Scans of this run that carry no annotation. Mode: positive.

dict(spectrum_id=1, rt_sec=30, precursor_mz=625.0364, data=[(475.9937,30),(477.9906,43),(540.0063,112),(558.0179,36),(622.0289,999),(623.0317,190)])

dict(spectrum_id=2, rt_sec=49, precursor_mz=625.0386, data=[(477.9893,41),(540.0059,124),(558.0158,39),(622.0283,999),(623.0314,187)])

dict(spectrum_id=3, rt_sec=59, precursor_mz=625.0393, data=[(477.9895,42),(540.0059,122),(558.0190,40),(622.0285,999),(623.0319,188)])

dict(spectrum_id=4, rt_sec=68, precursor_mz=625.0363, data=[(477.9887,46),(540.0056,125),(558.0166,42),(622.0286,999),(623.0312,193)])

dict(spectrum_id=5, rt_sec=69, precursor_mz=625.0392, data=[(393.9693,31),(477.9896,53),(540.0057,139),(558.0168,41),(622.0284,999),(623.0319,203)])

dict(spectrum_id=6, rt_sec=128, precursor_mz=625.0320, data=[(393.9703,31),(477.9911,52),(540.0062,128),(558.0178,40),(622.0293,999),(623.0320,184)])

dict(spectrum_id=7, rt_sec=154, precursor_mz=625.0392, data=[(477.9904,43),(540.0062,112),(558.0172,37),(622.0282,999),(623.0316,191)])

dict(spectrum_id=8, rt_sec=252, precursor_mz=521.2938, data=[(331.1729,43),(521.2916,999)])

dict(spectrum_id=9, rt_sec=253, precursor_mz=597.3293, data=[(205.0637,36),(311.1410,44),(597.3292,999)])

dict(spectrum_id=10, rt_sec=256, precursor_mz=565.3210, data=[(80.9497,61),(184.1121,53),(303.0427,66),(565.3217,999)])

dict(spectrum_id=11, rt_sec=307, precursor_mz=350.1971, data=[(106.0665,181),(123.0785,62),(132.0813,999),(133.0803,78),(165.0511,60),(190.9962,58),(198.0907,66),(201.0462,66),(212.1131,78),(235.0925,68),(237.1138,53),(293.1447,102),(294.1338,71),(332.1920,56),(350.1948,174)])

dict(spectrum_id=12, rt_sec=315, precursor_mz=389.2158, data=[(105.0694,67),(121.0648,187),(123.0436,59),(123.0804,276),(137.0609,38),(141.0540,208),(149.0597,135),(151.0757,454),(153.0546,44),(167.0695,629),(169.0484,412),(169.0855,192),(170.0514,76),(177.0520,54),(179.0704,54),(195.0643,999),(196.0679,106),(197.0789,132),(213.0765,34),(223.0589,484),(224.0616,52),(241.0712,170)])

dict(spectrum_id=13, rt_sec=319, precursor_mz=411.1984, data=[(179.0655,40),(179.1072,46),(221.1167,36),(337.1210,37),(409.1628,839),(411.1985,999)])

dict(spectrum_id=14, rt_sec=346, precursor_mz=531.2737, data=[(119.0854,999),(120.0890,101),(133.0644,145),(135.0801,53),(263.1266,83)])

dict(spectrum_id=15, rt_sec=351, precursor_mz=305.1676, data=[(107.0720,39),(132.0678,33),(163.0333,99),(164.0393,912),(165.0207,62),(165.0472,999),(166.0488,73),(305.1674,346)])

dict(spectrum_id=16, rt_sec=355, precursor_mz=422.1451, data=[(121.0640,85),(235.1100,340),(236.1158,71),(260.1169,56),(262.1235,45),(290.0155,43),(290.0760,999),(291.0770,195),(292.0714,68),(293.0881,87),(293.1424,43),(422.1428,697)])

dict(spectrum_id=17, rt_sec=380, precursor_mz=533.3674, data=[(97.0679,45),(123.0432,56),(197.0842,48),(209.0794,51),(237.1111,55),(531.3092,195),(533.3658,999)])

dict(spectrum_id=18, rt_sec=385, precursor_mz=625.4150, data=[(475.9945,34),(477.9908,52),(540.0056,140),(558.0175,46),(622.0281,999),(623.0316,256)])

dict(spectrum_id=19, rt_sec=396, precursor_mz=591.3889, data=[(123.0423,894),(387.1892,723),(588.0222,733),(588.3578,999)])

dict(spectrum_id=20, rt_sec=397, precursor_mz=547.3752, data=[(111.0789,31),(179.1069,43),(317.2003,31),(544.6677,32),(545.3413,36),(547.3762,999)])

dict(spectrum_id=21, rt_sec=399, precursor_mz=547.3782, data=[(209.0777,33),(268.1179,25),(544.3414,23),(547.3795,999)])

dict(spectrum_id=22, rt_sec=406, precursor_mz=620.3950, data=[(287.9457,44),(289.9377,43),(291.9385,53),(311.9482,39),(331.9531,76),(333.9527,40),(351.9610,83),(353.9531,68),(391.9702,41),(393.9677,155),(411.9791,35),(413.9769,113),(415.9689,121),(455.9847,157),(457.9813,45),(475.9906,214),(477.9880,317),(540.0043,999),(541.0062,98),(558.0146,311),(559.0183,44),(620.3911,188)])

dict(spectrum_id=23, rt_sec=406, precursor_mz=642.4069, data=[(133.0845,61),(147.1021,56),(211.0941,84),(337.1674,45),(371.1608,51),(372.1667,58),(621.3847,53),(642.4010,999)])

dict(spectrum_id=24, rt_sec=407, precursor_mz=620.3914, data=[(125.9909,34),(269.9323,46),(289.9432,79),(290.9301,61),(291.9395,38),(331.9510,93),(349.9607,44),(351.9556,105),(353.9529,46),(391.9726,34),(393.9686,142),(413.9746,145),(415.9712,132),(455.9886,155),(457.9815,81),(475.9912,185),(477.9866,398),(540.0016,999),(541.0078,125),(558.0134,288),(559.0156,48),(620.3896,229)])

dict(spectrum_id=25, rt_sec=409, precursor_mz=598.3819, data=[(89.0590,51),(123.0420,70),(137.0635,36),(177.1142,35),(181.0800,43),(189.1252,38),(203.1042,40),(279.1171,39),(323.1438,55),(577.3507,39),(577.8518,40),(598.3754,999)])

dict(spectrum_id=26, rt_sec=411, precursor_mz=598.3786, data=[(143.1066,92),(209.0812,56),(223.0970,78),(595.3655,79),(596.3746,59),(598.3771,999)])

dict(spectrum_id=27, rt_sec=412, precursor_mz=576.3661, data=[(80.9470,79),(87.0442,58),(89.0600,53),(327.1432,53),(576.3616,999)])

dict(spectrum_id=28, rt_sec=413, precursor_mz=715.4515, data=[(137.0565,81),(177.1100,52),(187.1095,51),(197.0782,50),(339.1390,78),(715.4462,999)])

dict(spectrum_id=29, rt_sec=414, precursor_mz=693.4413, data=[(123.0438,39),(163.1132,39),(209.0751,42),(690.4320,58),(693.4338,999)])

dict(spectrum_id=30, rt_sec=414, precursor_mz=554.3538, data=[(89.0583,76),(107.0492,47),(123.0417,53),(123.0783,82),(129.0899,55),(133.1018,47),(179.0690,53),(197.0838,45),(253.1375,52),(371.1641,53),(551.3347,59),(552.2960,62),(554.3500,999)])

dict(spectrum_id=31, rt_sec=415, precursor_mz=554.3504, data=[(89.0610,53),(123.0396,76),(147.0981,57),(197.0757,48),(251.1215,52),(305.1400,51),(311.1461,71),(359.1975,46),(381.1862,47),(551.3429,73),(552.3171,49),(554.3463,999)])

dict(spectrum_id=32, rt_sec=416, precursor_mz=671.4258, data=[(89.0592,50),(133.0838,37),(138.0617,39),(143.1048,38),(147.1027,49),(169.0493,30),(177.1063,36),(223.0970,31),(237.1026,36),(311.1905,31),(323.1136,29),(439.2395,35),(671.4240,999)])

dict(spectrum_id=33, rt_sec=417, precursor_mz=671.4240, data=[(89.0588,33),(103.0754,34),(133.0843,30),(137.0591,32),(147.0976,55),(195.0995,32),(209.0789,31),(329.1548,42),(668.4167,49),(671.4199,999)])

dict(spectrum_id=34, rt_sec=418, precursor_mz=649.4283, data=[(89.0595,820),(129.0914,785),(131.0697,634),(133.0834,537),(143.1071,695),(371.1689,530),(626.0411,599),(646.0625,999),(646.3946,868),(646.7429,668),(647.3911,537)])

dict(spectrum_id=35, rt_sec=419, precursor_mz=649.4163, data=[(89.0586,43),(103.0747,27),(117.0908,27),(123.0424,41),(133.0844,28),(137.0966,27),(139.0716,30),(147.0998,28),(628.3802,41),(646.4019,107),(646.7303,67),(647.0807,30),(649.4069,999)])

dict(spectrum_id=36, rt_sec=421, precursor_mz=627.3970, data=[(89.0585,40),(101.0581,53),(103.0745,59),(133.0841,42),(143.1060,45),(177.1126,35),(191.1266,43),(193.0825,60),(209.0760,41),(341.1610,37),(369.1823,44),(378.1927,34),(624.0293,458),(624.8980,41),(625.0289,107),(627.3947,999)])

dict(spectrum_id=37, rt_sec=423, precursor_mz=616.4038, data=[(87.0433,251),(89.0577,224),(129.0913,224),(133.0859,560),(191.1259,251),(213.1063,210),(281.1327,190),(315.1845,256),(351.9640,292),(373.2154,244),(391.9746,197),(393.9669,188),(413.9737,251),(417.2382,273),(455.9842,366),(475.9910,207),(477.9853,546),(540.0012,999),(558.0154,229),(563.3340,205),(614.3671,336)])

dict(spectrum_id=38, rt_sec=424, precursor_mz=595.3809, data=[(89.0606,39),(123.0403,55),(133.0849,59),(143.1026,62),(147.1012,43),(248.2040,33),(261.0939,39),(267.0790,32),(334.2091,33),(373.2177,34),(489.2982,32),(593.2740,57),(595.3726,999)])

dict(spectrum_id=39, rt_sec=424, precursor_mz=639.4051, data=[(89.0600,97),(101.0567,54),(123.0387,99),(123.0805,56),(133.0809,150),(145.0680,61),(147.1022,78),(205.1415,99),(339.2188,61),(343.2068,93),(605.8801,104),(635.9022,79),(636.3972,61),(637.3112,80),(639.4032,999)])

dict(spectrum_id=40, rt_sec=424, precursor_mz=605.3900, data=[(89.0587,43),(101.0568,32),(129.0897,23),(133.0858,68),(191.1245,40),(197.0764,28),(295.1458,25),(323.0250,24),(602.3834,26),(605.3818,999)])

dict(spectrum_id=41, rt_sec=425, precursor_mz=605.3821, data=[(87.0438,33),(89.0603,46),(133.0850,31),(137.0575,27),(147.0997,42),(161.1150,25),(195.0950,45),(602.0405,29),(602.3901,50),(603.0438,35),(603.2548,31),(603.3098,29),(603.3826,25),(605.3820,999)])

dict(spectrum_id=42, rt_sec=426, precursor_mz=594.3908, data=[(80.9488,365),(87.0791,464),(103.0735,436),(123.0388,488),(133.0851,999),(143.1046,374),(147.0991,450),(162.0214,540),(181.0794,450),(195.0958,544),(207.1037,544),(237.1038,464),(311.1834,559),(343.2069,436),(345.2433,412),(373.2198,587),(401.2592,374),(591.3538,521),(592.3660,445)])

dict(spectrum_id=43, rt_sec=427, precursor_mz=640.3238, data=[(89.0589,65),(123.0408,75),(133.0838,90),(149.0829,57),(171.0965,84),(177.0841,61),(323.1398,82),(355.2148,53),(357.2294,68),(519.3120,62),(640.3218,999)])

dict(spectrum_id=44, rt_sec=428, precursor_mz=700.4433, data=[(85.0654,39),(161.1157,24),(163.1064,29),(191.0288,26),(342.8527,26),(343.2165,41),(345.2373,25),(385.1754,38),(700.4423,999)])

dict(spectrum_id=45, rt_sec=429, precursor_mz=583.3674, data=[(89.0588,74),(123.0422,40),(133.0865,51),(165.0519,43),(181.0788,42),(197.0792,42),(223.0954,40),(249.1621,41),(345.2337,50),(385.1762,48),(580.3429,44),(583.3683,999)])

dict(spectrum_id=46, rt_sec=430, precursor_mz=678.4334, data=[(89.0601,60),(101.0578,41),(133.0846,39),(147.1019,23),(343.2188,39),(616.3724,26),(675.4122,67),(676.0895,26),(678.4296,999)])

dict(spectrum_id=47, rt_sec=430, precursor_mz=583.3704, data=[(121.0995,45),(133.0843,50),(137.0544,55),(237.1089,69),(311.1360,51),(385.1820,45),(583.3664,999)])

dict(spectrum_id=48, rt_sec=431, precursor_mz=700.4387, data=[(89.0590,71),(101.0975,29),(129.0899,28),(133.0844,30),(137.0564,32),(195.0996,42),(291.0817,39),(337.1369,30),(343.2136,71),(387.2135,28),(697.4335,42),(700.4390,999)])

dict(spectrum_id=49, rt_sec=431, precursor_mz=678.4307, data=[(89.0622,20),(103.0749,19),(133.0831,22),(143.1070,19),(277.1368,26),(321.2357,22),(345.2379,20),(349.2271,20),(377.2556,32),(379.2128,21),(385.1691,24),(675.0750,22),(675.4220,51),(675.7551,25),(678.4263,999)])

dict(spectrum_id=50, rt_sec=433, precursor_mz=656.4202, data=[(89.0582,52),(103.0746,23),(117.0888,20),(143.1052,19),(181.0840,29),(237.1030,29),(321.2387,21),(353.1638,21),(389.2120,22),(630.7293,21),(635.8882,19),(653.4028,38),(656.4161,999)])

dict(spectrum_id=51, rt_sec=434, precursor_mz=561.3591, data=[(85.0631,700),(89.0587,754),(214.1105,745),(386.1785,999),(558.0257,799)])

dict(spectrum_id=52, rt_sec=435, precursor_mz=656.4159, data=[(89.0602,22),(133.0872,54),(137.0533,31),(147.1032,36),(173.1134,43),(179.0655,28),(211.0947,21),(323.1711,20),(395.2381,20),(407.2262,23),(635.3988,48),(653.2927,20),(653.4208,30),(654.4035,24),(656.4170,999)])

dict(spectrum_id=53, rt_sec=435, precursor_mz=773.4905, data=[(99.0796,49),(123.0404,44),(129.0958,43),(163.0733,47),(209.0849,46),(237.1051,46),(355.2187,43),(413.1701,46),(525.1143,42),(773.4857,999)])

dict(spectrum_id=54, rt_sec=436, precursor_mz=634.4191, data=[(85.0624,303),(87.0419,265),(89.0597,999),(101.0589,421),(137.0597,275),(143.1036,505),(157.1202,303),(189.0407,268),(237.1021,334),(323.1430,289),(343.2155,411),(355.2186,352),(357.2313,341),(433.2659,289),(591.3727,310),(631.0502,275),(631.3854,407),(631.7162,341),(632.4222,428)])

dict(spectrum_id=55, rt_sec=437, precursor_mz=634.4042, data=[(89.0598,37),(101.0590,30),(147.1000,37),(163.1084,26),(197.0776,50),(211.0941,28),(236.1477,25),(337.1937,27),(343.2184,29),(355.2078,57),(611.4011,25),(613.3798,44),(613.8793,24),(631.0563,29),(631.3981,42),(631.7224,32),(634.4021,999)])

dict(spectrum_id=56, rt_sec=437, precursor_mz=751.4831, data=[(85.0660,36),(89.0602,30),(123.0428,33),(133.0868,64),(143.1034,38),(147.0997,53),(181.0873,43),(191.1232,55),(205.1410,30),(343.2179,63),(751.4765,999)])

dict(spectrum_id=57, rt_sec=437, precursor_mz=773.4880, data=[(89.0597,59),(103.0759,101),(129.0897,77),(143.1052,76),(147.0991,57),(229.1330,64),(427.5166,139),(773.4886,999)])

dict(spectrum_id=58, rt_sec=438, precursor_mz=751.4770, data=[(89.0594,54),(101.0604,48),(103.0733,39),(123.0374,26),(129.0883,50),(133.0836,55),(147.0974,29),(177.1101,35),(209.0779,37),(391.3003,34),(419.2157,28),(751.4777,999)])

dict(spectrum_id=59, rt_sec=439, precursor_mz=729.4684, data=[(89.0596,49),(129.0913,67),(133.0840,43),(137.0574,34),(143.1079,81),(158.0941,39),(726.4297,35),(729.4628,999)])

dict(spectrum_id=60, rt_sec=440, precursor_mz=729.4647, data=[(129.0912,28),(143.1060,46),(209.0838,26),(265.0935,24),(277.1565,22),(295.1176,21),(295.1529,24),(373.1813,21),(708.1180,23),(727.4362,23),(729.4648,999)])

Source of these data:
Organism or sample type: Ceratotherium simum simum
Mass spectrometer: maXis
Preparation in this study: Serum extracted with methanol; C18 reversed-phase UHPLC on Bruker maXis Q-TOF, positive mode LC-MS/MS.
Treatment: undigested
Extract: methanol
Material: serum
Project: SD Zoo - Rhino serum - 2020
Keywords: Rhino, serum metabolome
Repository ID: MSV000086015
